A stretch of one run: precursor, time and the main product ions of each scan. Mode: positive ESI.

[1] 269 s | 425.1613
m/z | Int.
--- | ---
136.924 | 4
171.104 | 6
180.956 | 5
224.983 | 5
281.044 | 17
299.058 | 22
317.066 | 5
325.075 | 13
343.084 | 7
425.161 | 100

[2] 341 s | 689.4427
m/z | Int.
--- | ---
323.253 | 3
686.406 | 5
689.444 | 100

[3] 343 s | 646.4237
m/z | Int.
--- | ---
323.263 | 20
643.404 | 58
644.014 | 48
644.412 | 14
646.423 | 100

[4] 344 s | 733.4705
m/z | Int.
--- | ---
323.260 | 11
326.902 | 6
730.434 | 6
731.470 | 10
733.472 | 100

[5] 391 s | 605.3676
m/z | Int.
--- | ---
140.067 | 5
226.950 | 6
605.369 | 100

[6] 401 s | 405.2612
m/z | Int.
--- | ---
283.263 | 23
405.260 | 100

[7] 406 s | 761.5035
m/z | Int.
--- | ---
128.956 | 1
140.070 | 1
226.950 | 2
759.480 | 1
761.502 | 100

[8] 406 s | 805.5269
m/z | Int.
--- | ---
803.509 | 1
805.528 | 100

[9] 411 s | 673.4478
m/z | Int.
--- | ---
200.947 | 5
673.449 | 100

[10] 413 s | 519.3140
m/z | Int.
--- | ---
227.197 | 6
228.203 | 2
453.270 | 3
517.364 | 3
519.313 | 100

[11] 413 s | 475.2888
m/z | Int.
--- | ---
95.085 | 1
133.083 | 1
227.200 | 14
228.204 | 3
472.285 | 1
472.780 | 1
473.345 | 1
475.288 | 100

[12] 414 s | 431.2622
m/z | Int.
--- | ---
133.085 | 5
177.111 | 4
196.089 | 3
207.051 | 3
227.201 | 47
228.204 | 7
309.282 | 5
428.755 | 4
429.318 | 8
431.261 | 100

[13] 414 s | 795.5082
m/z | Int.
--- | ---
795.508 | 100

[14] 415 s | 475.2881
m/z | Int.
--- | ---
227.202 | 13
473.342 | 23
475.289 | 100

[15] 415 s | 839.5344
m/z | Int.
--- | ---
227.199 | 1
663.439 | 1
707.451 | 3
708.463 | 1
839.534 | 100

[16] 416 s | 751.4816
m/z | Int.
--- | ---
619.404 | 1
751.482 | 100

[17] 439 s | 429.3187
m/z | Int.
--- | ---
90.977 | 3
226.953 | 1
311.296 | 15
312.300 | 2
429.319 | 100

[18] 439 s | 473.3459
m/z | Int.
--- | ---
142.941 | 4
471.233 | 17
473.347 | 100

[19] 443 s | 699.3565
m/z | Int.
--- | ---
158.963 | 3
200.955 | 4
216.921 | 3
226.952 | 7
644.008 | 4
699.363 | 100

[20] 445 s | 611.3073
m/z | Int.
--- | ---
158.969 | 2
200.950 | 7
226.948 | 4
336.930 | 3
607.882 | 3
608.386 | 2
609.404 | 2
611.308 | 100

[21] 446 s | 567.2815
m/z | Int.
--- | ---
128.951 | 1
226.951 | 4
565.294 | 1
567.281 | 100

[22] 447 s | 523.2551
m/z | Int.
--- | ---
200.951 | 2
523.256 | 100

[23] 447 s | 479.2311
m/z | Int.
--- | ---
80.948 | 6
226.951 | 3
477.327 | 4
479.227 | 100

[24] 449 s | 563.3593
m/z | Int.
--- | ---
128.953 | 5
158.965 | 8
226.952 | 9
563.361 | 100

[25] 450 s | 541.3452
m/z | Int.
--- | ---
200.953 | 5
541.345 | 100

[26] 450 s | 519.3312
m/z | Int.
--- | ---
103.075 | 2
516.317 | 3
517.373 | 1
519.332 | 100

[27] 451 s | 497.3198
m/z | Int.
--- | ---
90.978 | 2
158.967 | 2
226.954 | 1
497.319 | 100

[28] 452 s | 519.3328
m/z | Int.
--- | ---
200.952 | 3
517.373 | 4
519.333 | 100

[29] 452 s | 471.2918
m/z | Int.
--- | ---
200.953 | 34
471.295 | 100

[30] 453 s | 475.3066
m/z | Int.
--- | ---
103.075 | 1
475.306 | 100

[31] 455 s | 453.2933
m/z | Int.
--- | ---
89.060 | 2
103.074 | 2
451.298 | 1
453.293 | 100

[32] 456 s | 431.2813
m/z | Int.
--- | ---
90.976 | 4
158.963 | 6
431.280 | 100

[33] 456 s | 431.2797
m/z | Int.
--- | ---
90.978 | 9
158.961 | 7
159.967 | 3
429.297 | 4
431.279 | 100

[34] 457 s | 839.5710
m/z | Int.
--- | ---
226.951 | 2
839.570 | 100

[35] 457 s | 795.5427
m/z | Int.
--- | ---
795.544 | 100

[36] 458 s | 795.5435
m/z | Int.
--- | ---
795.544 | 100

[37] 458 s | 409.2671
m/z | Int.
--- | ---
409.268 | 75
409.767 | 100

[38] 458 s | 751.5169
m/z | Int.
--- | ---
751.518 | 100

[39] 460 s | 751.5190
m/z | Int.
--- | ---
751.518 | 100

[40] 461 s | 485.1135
m/z | Int.
--- | ---
482.316 | 4
485.112 | 100

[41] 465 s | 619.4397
m/z | Int.
--- | ---
393.974 | 1
455.990 | 1
475.992 | 1
477.990 | 1
540.006 | 4
558.015 | 1
619.439 | 100

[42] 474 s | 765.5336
m/z | Int.
--- | ---
218.921 | 4
226.952 | 14
362.923 | 3
765.531 | 100

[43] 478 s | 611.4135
m/z | Int.
--- | ---
128.954 | 2
200.953 | 15
226.951 | 3
611.415 | 100

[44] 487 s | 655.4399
m/z | Int.
--- | ---
158.964 | 5
190.923 | 5
200.953 | 6
655.440 | 100

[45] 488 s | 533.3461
m/z | Int.
--- | ---
194.935 | 3
200.950 | 6
533.347 | 100

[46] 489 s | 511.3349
m/z | Int.
--- | ---
128.951 | 2
283.267 | 2
511.334 | 100

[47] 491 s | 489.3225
m/z | Int.
--- | ---
80.948 | 5
90.977 | 5
226.950 | 3
487.355 | 4
489.321 | 100

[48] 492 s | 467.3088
m/z | Int.
--- | ---
467.309 | 100

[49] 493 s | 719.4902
m/z | Int.
--- | ---
158.964 | 1
200.953 | 3
242.941 | 1
310.926 | 1
336.926 | 1
719.492 | 100

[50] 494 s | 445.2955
m/z | Int.
--- | ---
443.354 | 3
445.296 | 100

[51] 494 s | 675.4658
m/z | Int.
--- | ---
158.963 | 1
200.951 | 8
216.921 | 2
226.950 | 1
336.925 | 2
675.467 | 100

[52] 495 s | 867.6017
m/z | Int.
--- | ---
200.953 | 2
216.926 | 1
226.953 | 1
394.881 | 1
530.860 | 1
867.602 | 100

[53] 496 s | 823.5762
m/z | Int.
--- | ---
226.952 | 1
823.577 | 100

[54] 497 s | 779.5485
m/z | Int.
--- | ---
779.549 | 100

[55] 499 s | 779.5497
m/z | Int.
--- | ---
158.962 | 1
200.953 | 1
226.949 | 1
310.931 | 1
368.889 | 1
779.549 | 100

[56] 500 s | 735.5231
m/z | Int.
--- | ---
735.523 | 100

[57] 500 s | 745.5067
m/z | Int.
--- | ---
90.977 | 1
158.965 | 1
200.951 | 3
216.922 | 1
226.952 | 2
336.929 | 1
745.508 | 100

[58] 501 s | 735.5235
m/z | Int.
--- | ---
200.955 | 1
735.523 | 100

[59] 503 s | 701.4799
m/z | Int.
--- | ---
158.963 | 5
226.951 | 32
699.960 | 4
701.481 | 100

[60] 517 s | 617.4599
m/z | Int.
--- | ---
289.944 | 1
393.970 | 3
413.980 | 1
415.974 | 1
455.990 | 2
475.994 | 2
477.988 | 4
540.006 | 10
558.019 | 3
617.460 | 100

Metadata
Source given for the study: Marine Sediment
Instrument: impact
Sample: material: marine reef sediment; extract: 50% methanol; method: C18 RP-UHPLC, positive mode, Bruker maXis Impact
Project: SEED Sediment Samples Dec 2018
Accession: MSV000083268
